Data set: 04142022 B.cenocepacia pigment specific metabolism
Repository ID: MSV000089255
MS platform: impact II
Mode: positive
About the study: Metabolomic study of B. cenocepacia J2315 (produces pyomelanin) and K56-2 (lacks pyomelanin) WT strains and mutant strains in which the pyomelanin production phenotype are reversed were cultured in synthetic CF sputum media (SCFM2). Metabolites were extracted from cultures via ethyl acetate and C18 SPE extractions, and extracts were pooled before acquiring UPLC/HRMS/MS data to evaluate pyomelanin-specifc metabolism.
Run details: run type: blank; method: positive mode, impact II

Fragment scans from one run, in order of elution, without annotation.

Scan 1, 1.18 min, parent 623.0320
```text
125.9908 (14%)
269.9358 (18%)
289.9429 (15%)
291.9407 (11%)
331.9532 (23%)
393.9697 (37%)
413.9778 (20%)
415.9718 (21%)
455.9873 (28%)
475.9927 (26%)
477.9914 (33%)
540.0065 (67%)
558.0170 (28%)
623.0313 (100%)
```

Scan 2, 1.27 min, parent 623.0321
```text
289.9451 (14%)
290.9276 (12%)
291.9372 (11%)
331.9547 (30%)
351.9604 (18%)
393.9716 (37%)
413.9761 (25%)
415.9727 (15%)
455.9900 (27%)
475.9948 (24%)
477.9915 (37%)
540.0073 (69%)
558.0148 (23%)
623.0325 (100%)
```

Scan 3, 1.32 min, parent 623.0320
```text
269.9360 (13%)
331.9540 (23%)
333.9475 (12%)
351.9587 (15%)
373.9665 (13%)
393.9699 (38%)
413.9780 (27%)
415.9733 (13%)
455.9853 (30%)
475.9934 (29%)
477.9872 (45%)
540.0054 (71%)
558.0150 (23%)
623.0298 (100%)
```

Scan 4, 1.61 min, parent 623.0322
```text
125.9912 (15%)
289.9434 (19%)
331.9528 (29%)
351.9599 (14%)
353.9551 (15%)
393.9700 (34%)
413.9771 (29%)
415.9714 (27%)
455.9869 (33%)
475.9943 (39%)
477.9904 (47%)
540.0074 (88%)
558.0157 (35%)
623.0309 (100%)
```

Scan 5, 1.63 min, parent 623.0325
```text
269.9382 (11%)
274.9330 (10%)
289.9424 (16%)
331.9552 (24%)
351.9589 (15%)
393.9705 (31%)
413.9762 (24%)
415.9712 (21%)
455.9869 (23%)
475.9937 (25%)
477.9886 (30%)
540.0069 (64%)
558.0153 (23%)
623.0311 (100%)
```

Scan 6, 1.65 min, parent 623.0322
```text
125.9901 (10%)
269.9372 (13%)
289.9437 (14%)
331.9534 (15%)
351.9599 (12%)
393.9698 (52%)
413.9769 (13%)
415.9731 (23%)
455.9866 (25%)
475.9923 (23%)
477.9896 (40%)
540.0052 (72%)
558.0157 (25%)
623.0292 (100%)
```

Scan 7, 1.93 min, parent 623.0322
```text
289.9433 (13%)
331.9541 (21%)
351.9603 (17%)
393.9712 (40%)
413.9769 (26%)
415.9726 (22%)
455.9878 (32%)
457.9840 (11%)
475.9940 (37%)
477.9899 (50%)
540.0073 (100%)
541.0099 (12%)
558.0180 (39%)
623.0328 (37%)
```

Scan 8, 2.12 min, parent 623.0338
```text
125.9912 (13%)
289.9440 (14%)
291.9377 (14%)
331.9540 (28%)
351.9602 (17%)
393.9730 (42%)
413.9756 (30%)
415.9717 (18%)
455.9877 (37%)
475.9940 (32%)
477.9884 (54%)
540.0064 (72%)
558.0171 (30%)
623.0305 (100%)
```

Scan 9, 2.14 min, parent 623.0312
```text
186.9640 (11%)
289.9431 (16%)
331.9532 (29%)
351.9583 (17%)
373.9671 (12%)
393.9708 (42%)
413.9747 (19%)
415.9721 (11%)
455.9858 (29%)
475.9940 (39%)
477.9877 (29%)
540.0073 (65%)
558.0179 (25%)
623.0322 (100%)
```

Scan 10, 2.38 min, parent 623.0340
```text
287.9474 (11%)
289.9420 (21%)
331.9539 (23%)
351.9587 (14%)
373.9624 (12%)
393.9715 (34%)
413.9787 (23%)
415.9721 (15%)
455.9880 (24%)
475.9927 (27%)
477.9892 (35%)
540.0059 (71%)
558.0162 (28%)
623.0313 (100%)
```

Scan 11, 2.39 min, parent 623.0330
```text
125.9913 (9%)
289.9424 (20%)
331.9523 (18%)
351.9593 (16%)
393.9709 (32%)
413.9769 (18%)
415.9754 (11%)
455.9888 (23%)
475.9939 (25%)
477.9888 (35%)
540.0058 (61%)
558.0151 (25%)
623.0307 (100%)
```

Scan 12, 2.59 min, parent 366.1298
```text
149.0586 (5%)
150.0658 (13%)
192.0765 (100%)
193.0796 (11%)
366.1315 (2%)
```

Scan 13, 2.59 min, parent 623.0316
```text
125.9911 (16%)
269.9355 (15%)
289.9439 (22%)
331.9544 (30%)
351.9583 (20%)
393.9702 (44%)
413.9774 (28%)
415.9734 (24%)
455.9889 (33%)
475.9938 (31%)
477.9900 (39%)
540.0058 (78%)
558.0148 (29%)
623.0315 (100%)
```

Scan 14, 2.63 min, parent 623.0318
```text
125.9911 (15%)
269.9366 (12%)
289.9436 (13%)
331.9517 (20%)
351.9581 (19%)
393.9706 (35%)
413.9767 (20%)
415.9736 (16%)
455.9864 (24%)
475.9937 (30%)
477.9897 (27%)
540.0067 (63%)
558.0187 (23%)
623.0311 (100%)
```

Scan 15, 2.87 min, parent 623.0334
```text
289.9422 (16%)
290.9272 (13%)
291.9377 (13%)
331.9542 (22%)
351.9612 (17%)
393.9696 (41%)
413.9772 (26%)
415.9721 (19%)
455.9869 (25%)
475.9926 (26%)
477.9892 (35%)
540.0072 (76%)
558.0165 (32%)
623.0307 (100%)
```

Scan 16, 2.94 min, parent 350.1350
```text
149.0577 (5%)
150.0659 (15%)
192.0766 (100%)
193.0796 (11%)
```

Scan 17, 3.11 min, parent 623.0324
```text
125.9922 (10%)
289.9457 (14%)
331.9536 (19%)
351.9597 (13%)
393.9717 (27%)
413.9792 (16%)
415.9739 (16%)
455.9864 (22%)
475.9942 (26%)
477.9890 (33%)
540.0066 (59%)
541.0104 (12%)
558.0170 (24%)
623.0317 (100%)
```

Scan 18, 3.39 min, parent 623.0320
```text
126.0538 (14%)
162.0757 (23%)
289.9445 (16%)
331.9532 (29%)
351.9612 (24%)
393.9709 (35%)
413.9760 (25%)
415.9706 (29%)
455.9883 (31%)
475.9939 (32%)
477.9898 (47%)
540.0050 (81%)
558.0167 (31%)
623.0320 (100%)
```

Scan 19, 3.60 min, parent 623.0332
```text
331.9544 (27%)
351.9601 (15%)
393.9703 (41%)
413.9766 (20%)
415.9740 (21%)
455.9876 (26%)
475.9954 (30%)
477.9894 (41%)
540.0060 (78%)
541.0099 (11%)
558.0161 (19%)
623.0321 (100%)
```

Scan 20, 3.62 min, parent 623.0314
```text
269.9365 (11%)
289.9447 (18%)
291.9400 (15%)
331.9525 (14%)
351.9594 (16%)
393.9709 (30%)
413.9767 (17%)
415.9725 (17%)
455.9865 (20%)
475.9924 (27%)
477.9918 (28%)
540.0065 (63%)
558.0162 (22%)
623.0327 (100%)
```

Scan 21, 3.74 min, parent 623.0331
```text
274.9342 (11%)
289.9447 (10%)
290.9277 (12%)
331.9551 (28%)
351.9588 (15%)
393.9725 (34%)
413.9758 (19%)
415.9748 (18%)
455.9870 (23%)
475.9959 (24%)
477.9889 (21%)
540.0061 (67%)
558.0166 (22%)
623.0313 (100%)
```

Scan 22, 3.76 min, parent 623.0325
```text
125.9910 (13%)
331.9546 (23%)
351.9607 (22%)
393.9703 (41%)
413.9777 (24%)
415.9745 (22%)
455.9891 (23%)
475.9944 (20%)
477.9875 (38%)
540.0057 (71%)
541.0090 (14%)
558.0174 (33%)
623.0298 (100%)
```

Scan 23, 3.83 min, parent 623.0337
```text
269.9365 (11%)
289.9448 (14%)
329.9575 (9%)
331.9549 (17%)
351.9608 (21%)
393.9710 (33%)
413.9770 (24%)
415.9713 (20%)
455.9893 (23%)
475.9924 (22%)
477.9890 (34%)
540.0073 (67%)
558.0158 (19%)
623.0317 (100%)
```

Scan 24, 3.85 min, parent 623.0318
```text
125.9910 (12%)
269.9364 (10%)
289.9439 (15%)
331.9542 (19%)
393.9730 (39%)
413.9798 (22%)
415.9709 (19%)
455.9911 (24%)
475.9923 (29%)
477.9889 (31%)
540.0073 (77%)
558.0179 (25%)
623.0326 (100%)
```

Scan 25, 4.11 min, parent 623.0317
```text
125.9920 (13%)
289.9431 (15%)
331.9543 (34%)
351.9603 (17%)
393.9712 (51%)
413.9762 (23%)
415.9739 (17%)
455.9893 (26%)
475.9944 (33%)
477.9887 (57%)
540.0063 (84%)
558.0157 (34%)
623.0312 (100%)
```

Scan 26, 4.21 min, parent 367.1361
```text
84.0802 (3%)
86.0960 (4%)
110.0709 (3%)
119.0160 (11%)
120.0803 (4%)
132.1020 (4%)
136.0757 (6%)
140.0703 (4%)
147.0478 (15%)
195.0628 (100%)
196.0661 (9%)
235.1113 (22%)
236.1136 (6%)
347.1621 (5%)
```

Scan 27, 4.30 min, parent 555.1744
```text
70.0639 (6%)
120.0800 (5%)
124.9910 (100%)
143.0022 (47%)
161.0118 (15%)
211.0274 (33%)
229.0378 (28%)
247.0500 (19%)
297.0625 (11%)
315.0740 (8%)
383.1009 (58%)
401.1113 (11%)
```

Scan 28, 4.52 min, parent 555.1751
```text
124.9908 (100%)
125.9944 (3%)
143.0013 (43%)
161.0119 (15%)
211.0282 (30%)
212.0309 (4%)
229.0387 (27%)
230.0441 (2%)
247.0497 (18%)
297.0650 (11%)
315.0765 (10%)
383.1011 (63%)
384.1042 (10%)
401.1129 (14%)
```

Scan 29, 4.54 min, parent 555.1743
```text
120.0791 (2%)
124.9909 (100%)
125.9945 (4%)
143.0013 (46%)
161.0126 (14%)
211.0281 (38%)
229.0387 (27%)
247.0491 (18%)
297.0654 (14%)
315.0755 (11%)
383.1017 (73%)
384.1051 (10%)
401.1111 (13%)
402.1145 (3%)
```

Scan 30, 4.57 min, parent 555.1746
```text
124.9907 (100%)
125.9937 (4%)
143.0012 (43%)
161.0123 (14%)
211.0278 (32%)
212.0317 (2%)
229.0381 (31%)
247.0478 (15%)
297.0634 (13%)
298.0675 (2%)
315.0746 (8%)
383.1015 (69%)
384.1046 (11%)
401.1122 (13%)
```

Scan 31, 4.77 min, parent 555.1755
```text
84.0798 (3%)
86.0954 (4%)
124.9908 (100%)
125.9952 (4%)
143.0013 (41%)
161.0119 (15%)
211.0276 (30%)
229.0385 (25%)
247.0497 (17%)
297.0649 (10%)
315.0744 (12%)
383.1006 (68%)
384.1047 (11%)
401.1104 (15%)
```

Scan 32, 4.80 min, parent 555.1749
```text
84.0797 (3%)
124.9907 (100%)
125.9940 (3%)
143.0014 (45%)
161.0116 (12%)
211.0277 (37%)
229.0387 (31%)
247.0483 (22%)
297.0649 (12%)
315.0742 (12%)
383.1005 (68%)
384.1049 (11%)
401.1109 (16%)
```

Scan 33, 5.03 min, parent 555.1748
```text
86.0966 (4%)
124.9906 (100%)
125.9937 (4%)
143.0014 (44%)
161.0118 (14%)
179.0229 (3%)
211.0280 (35%)
229.0383 (29%)
247.0483 (16%)
297.0634 (14%)
315.0749 (12%)
383.1014 (70%)
384.1043 (11%)
401.1120 (15%)
```

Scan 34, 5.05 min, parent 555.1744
```text
124.9907 (100%)
125.9952 (2%)
143.0016 (39%)
161.0123 (13%)
211.0279 (33%)
212.0306 (3%)
229.0386 (28%)
230.0427 (3%)
247.0497 (15%)
297.0642 (14%)
315.0751 (10%)
383.1010 (65%)
384.1040 (9%)
401.1125 (13%)
```

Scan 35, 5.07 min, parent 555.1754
```text
124.9909 (100%)
125.9944 (4%)
143.0015 (41%)
161.0118 (11%)
211.0278 (38%)
212.0315 (3%)
229.0382 (28%)
247.0493 (16%)
297.0647 (13%)
315.0746 (10%)
383.1014 (69%)
384.1047 (10%)
401.1115 (15%)
402.1150 (3%)
```

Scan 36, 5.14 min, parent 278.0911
```text
69.0329 (16%)
87.0443 (5%)
98.9741 (4%)
100.9908 (3%)
124.9910 (100%)
125.9945 (5%)
143.0016 (52%)
149.0239 (7%)
155.0692 (4%)
161.0117 (13%)
173.0817 (4%)
211.0268 (14%)
229.0377 (23%)
247.0496 (15%)
```

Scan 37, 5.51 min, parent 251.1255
```text
251.1256 (100%)
```

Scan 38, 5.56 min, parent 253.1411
```text
251.1247 (15%)
253.1406 (100%)
```

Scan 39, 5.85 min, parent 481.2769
```text
251.1255 (100%)
252.1288 (15%)
252.1580 (5%)
253.1410 (62%)
254.1441 (4%)
```

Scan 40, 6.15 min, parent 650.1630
```text
120.0646 (4%)
187.0549 (16%)
216.0798 (8%)
227.0499 (7%)
228.0810 (7%)
244.0733 (8%)
246.0891 (7%)
641.6555 (6%)
650.1600 (100%)
```

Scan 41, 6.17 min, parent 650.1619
```text
185.0369 (4%)
187.0542 (20%)
199.0543 (5%)
216.0812 (11%)
227.0498 (6%)
228.0806 (6%)
244.0780 (10%)
246.0921 (10%)
274.0869 (4%)
350.0648 (4%)
641.1580 (6%)
650.1611 (100%)
```

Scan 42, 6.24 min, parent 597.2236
```text
124.9908 (95%)
139.0059 (24%)
143.0017 (33%)
157.0164 (15%)
161.0126 (13%)
211.0273 (29%)
225.0431 (37%)
229.0386 (20%)
243.0541 (30%)
261.0650 (14%)
311.0789 (12%)
411.1323 (100%)
412.1351 (17%)
429.1413 (18%)
```

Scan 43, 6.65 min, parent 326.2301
```text
325.1989 (8%)
326.2301 (100%)
```

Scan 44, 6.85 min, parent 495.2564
```text
184.0726 (3%)
195.0632 (7%)
235.1308 (16%)
236.1328 (4%)
237.1466 (6%)
279.1538 (4%)
281.0996 (100%)
282.1030 (12%)
```

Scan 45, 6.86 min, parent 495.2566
```text
184.0736 (3%)
195.0626 (6%)
235.1308 (14%)
236.1327 (4%)
237.1450 (6%)
279.1559 (3%)
281.0997 (100%)
282.1044 (12%)
```

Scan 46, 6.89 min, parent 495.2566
```text
184.0736 (3%)
195.0625 (7%)
235.1306 (16%)
236.1336 (4%)
237.1452 (4%)
279.1568 (3%)
281.0999 (100%)
282.1031 (14%)
```

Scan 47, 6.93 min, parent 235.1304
```text
121.0643 (7%)
138.0909 (5%)
235.1302 (100%)
```

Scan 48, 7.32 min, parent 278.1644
```text
79.0535 (32%)
81.0696 (41%)
91.0543 (27%)
93.0694 (56%)
95.0850 (100%)
107.0858 (47%)
109.1010 (38%)
121.1010 (32%)
135.1167 (66%)
149.0229 (42%)
241.1796 (34%)
```

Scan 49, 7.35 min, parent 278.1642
```text
79.0539 (70%)
81.0696 (100%)
93.0693 (75%)
95.0855 (90%)
107.0850 (51%)
109.1011 (70%)
121.1015 (49%)
135.1163 (55%)
149.0231 (75%)
149.0720 (47%)
158.0772 (50%)
223.1685 (47%)
241.1808 (59%)
```

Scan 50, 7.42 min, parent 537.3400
```text
279.1566 (100%)
280.1602 (17%)
281.1722 (31%)
282.1748 (2%)
```

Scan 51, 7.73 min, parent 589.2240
```text
131.0076 (72%)
145.0241 (6%)
231.0608 (71%)
232.0636 (7%)
295.1152 (6%)
317.0969 (100%)
318.1008 (16%)
569.2130 (4%)
```

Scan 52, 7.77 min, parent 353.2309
```text
93.0701 (5%)
124.9910 (10%)
351.2137 (25%)
353.2307 (100%)
```

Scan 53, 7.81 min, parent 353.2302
```text
351.2134 (8%)
353.2295 (100%)
```

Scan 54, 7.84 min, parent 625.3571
```text
209.0779 (9%)
295.1151 (100%)
295.2261 (3%)
296.1188 (14%)
351.2133 (3%)
352.2466 (2%)
353.2295 (40%)
354.2330 (8%)
```

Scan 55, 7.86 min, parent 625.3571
```text
209.0783 (8%)
295.1150 (100%)
295.2257 (3%)
296.1190 (13%)
351.2156 (3%)
353.2302 (39%)
354.2338 (7%)
623.0335 (2%)
```

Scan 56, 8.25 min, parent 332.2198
```text
81.0699 (5%)
93.0695 (4%)
95.0853 (5%)
109.1008 (5%)
121.1013 (4%)
204.1625 (7%)
330.2050 (5%)
332.2197 (100%)
```

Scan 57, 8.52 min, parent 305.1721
```text
83.0491 (4%)
305.1722 (100%)
```

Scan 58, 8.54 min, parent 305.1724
```text
83.0486 (5%)
101.0600 (3%)
169.0853 (4%)
305.1716 (100%)
```

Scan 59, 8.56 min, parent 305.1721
```text
83.0482 (5%)
101.0589 (4%)
169.0860 (3%)
305.1721 (100%)
```

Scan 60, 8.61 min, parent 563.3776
```text
209.0787 (4%)
278.1166 (4%)
279.1564 (49%)
307.1884 (3%)
309.1310 (43%)
563.3751 (100%)
```

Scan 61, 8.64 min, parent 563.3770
```text
279.1563 (52%)
280.1587 (4%)
309.1308 (39%)
563.3752 (100%)
```

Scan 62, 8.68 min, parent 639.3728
```text
209.0783 (4%)
223.0947 (2%)
307.1858 (3%)
309.1313 (49%)
310.1348 (7%)
335.2187 (4%)
351.2145 (5%)
353.2297 (100%)
354.2337 (20%)
355.2401 (2%)
```

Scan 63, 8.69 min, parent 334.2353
```text
333.2033 (41%)
334.2351 (100%)
```

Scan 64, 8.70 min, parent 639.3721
```text
209.0775 (5%)
223.0944 (4%)
307.1863 (5%)
309.1307 (47%)
310.1343 (6%)
335.2183 (3%)
351.2144 (5%)
353.2297 (100%)
354.2328 (18%)
```

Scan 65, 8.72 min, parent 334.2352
```text
315.1913 (7%)
334.2345 (100%)
```

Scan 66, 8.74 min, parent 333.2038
```text
315.1920 (8%)
333.2035 (100%)
```

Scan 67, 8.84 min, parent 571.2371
```text
112.1116 (8%)
185.1079 (17%)
195.0625 (15%)
209.0788 (8%)
213.0724 (9%)
281.0993 (22%)
295.1146 (25%)
298.1908 (20%)
299.1109 (10%)
309.1304 (9%)
326.1854 (12%)
381.1507 (11%)
439.2693 (6%)
571.2345 (100%)
```

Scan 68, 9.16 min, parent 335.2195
```text
333.2033 (13%)
335.2188 (100%)
```

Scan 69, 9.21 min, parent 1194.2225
```text
1086.1266 (9%)
1087.1283 (5%)
1103.1562 (4%)
1118.1552 (6%)
1119.1548 (4%)
1143.1833 (7%)
1144.1870 (5%)
1161.1945 (20%)
1162.1975 (12%)
1163.1949 (8%)
1164.1935 (4%)
1175.2106 (6%)
1176.2158 (4%)
1194.2229 (100%)
```

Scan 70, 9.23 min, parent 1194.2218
```text
1086.1289 (9%)
1087.1292 (5%)
1103.1531 (4%)
1118.1541 (6%)
1119.1554 (4%)
1143.1838 (7%)
1144.1884 (4%)
1161.1940 (18%)
1162.1991 (12%)
1163.1968 (8%)
1164.1949 (3%)
1175.2117 (7%)
1176.2133 (4%)
1194.2238 (100%)
```

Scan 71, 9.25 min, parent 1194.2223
```text
1086.1265 (9%)
1087.1306 (6%)
1103.1521 (4%)
1118.1537 (7%)
1119.1556 (4%)
1143.1848 (7%)
1144.1849 (4%)
1161.1960 (19%)
1162.1984 (11%)
1163.1962 (9%)
1164.1954 (4%)
1175.2094 (6%)
1176.2135 (4%)
1194.2227 (100%)
```

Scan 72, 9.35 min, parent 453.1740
```text
195.0626 (11%)
239.1613 (17%)
281.0983 (15%)
367.1363 (5%)
453.1738 (100%)
```

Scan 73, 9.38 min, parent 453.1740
```text
195.0629 (9%)
237.1464 (5%)
239.1618 (20%)
281.0995 (19%)
367.1359 (6%)
453.1740 (100%)
```

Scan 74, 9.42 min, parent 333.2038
```text
331.1877 (3%)
333.2030 (100%)
```

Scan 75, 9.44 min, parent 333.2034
```text
333.2035 (100%)
```

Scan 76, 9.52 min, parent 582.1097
```text
76.0755 (100%)
166.0323 (81%)
168.0110 (28%)
184.0426 (40%)
239.0854 (51%)
350.0629 (18%)
368.0735 (25%)
544.5739 (42%)
545.0753 (25%)
545.5747 (18%)
573.1039 (41%)
573.6039 (21%)
574.1020 (17%)
582.1086 (49%)
```

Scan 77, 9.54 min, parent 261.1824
```text
261.1460 (13%)
261.1825 (100%)
```

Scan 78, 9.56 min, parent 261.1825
```text
91.0536 (1%)
261.1822 (100%)
```

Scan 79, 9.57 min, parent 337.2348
```text
335.2199 (10%)
337.2341 (100%)
```

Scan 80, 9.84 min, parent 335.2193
```text
333.2023 (3%)
335.2191 (100%)
```

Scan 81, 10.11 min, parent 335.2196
```text
119.0859 (3%)
333.2035 (4%)
335.2188 (100%)
```

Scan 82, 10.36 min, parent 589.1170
```text
76.0752 (100%)
166.0317 (85%)
168.0108 (22%)
184.0422 (42%)
239.0845 (58%)
350.0618 (25%)
368.0732 (35%)
551.5827 (58%)
552.0835 (35%)
552.5811 (25%)
580.1119 (42%)
580.6120 (29%)
581.1111 (21%)
589.1163 (73%)
```

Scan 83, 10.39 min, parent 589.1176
```text
76.0751 (100%)
166.0317 (88%)
168.0110 (28%)
184.0424 (37%)
239.0845 (68%)
350.0622 (37%)
368.0732 (41%)
379.0324 (21%)
551.5822 (50%)
552.0838 (30%)
552.5819 (23%)
580.1108 (36%)
580.6124 (24%)
589.1160 (57%)
```

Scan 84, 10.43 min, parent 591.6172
```text
76.0753 (100%)
166.0318 (84%)
168.0108 (27%)
184.0428 (46%)
239.0850 (58%)
368.0743 (33%)
551.5828 (23%)
552.0833 (39%)
552.5825 (45%)
553.0845 (23%)
580.6142 (28%)
581.1097 (33%)
589.6185 (32%)
590.1164 (39%)
```

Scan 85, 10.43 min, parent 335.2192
```text
280.2269 (5%)
333.2025 (5%)
335.2198 (100%)
```

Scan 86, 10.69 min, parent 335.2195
```text
333.2058 (5%)
335.2186 (100%)
```

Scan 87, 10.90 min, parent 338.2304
```text
142.0469 (6%)
338.2304 (100%)
```

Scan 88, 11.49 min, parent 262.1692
```text
156.0803 (31%)
183.0910 (100%)
```

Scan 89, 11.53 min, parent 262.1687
```text
156.0802 (41%)
183.0910 (100%)
```

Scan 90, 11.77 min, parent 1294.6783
```text
1293.6748 (100%)
1294.6771 (77%)
```

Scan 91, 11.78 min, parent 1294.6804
```text
1293.6749 (100%)
1294.6781 (78%)
```
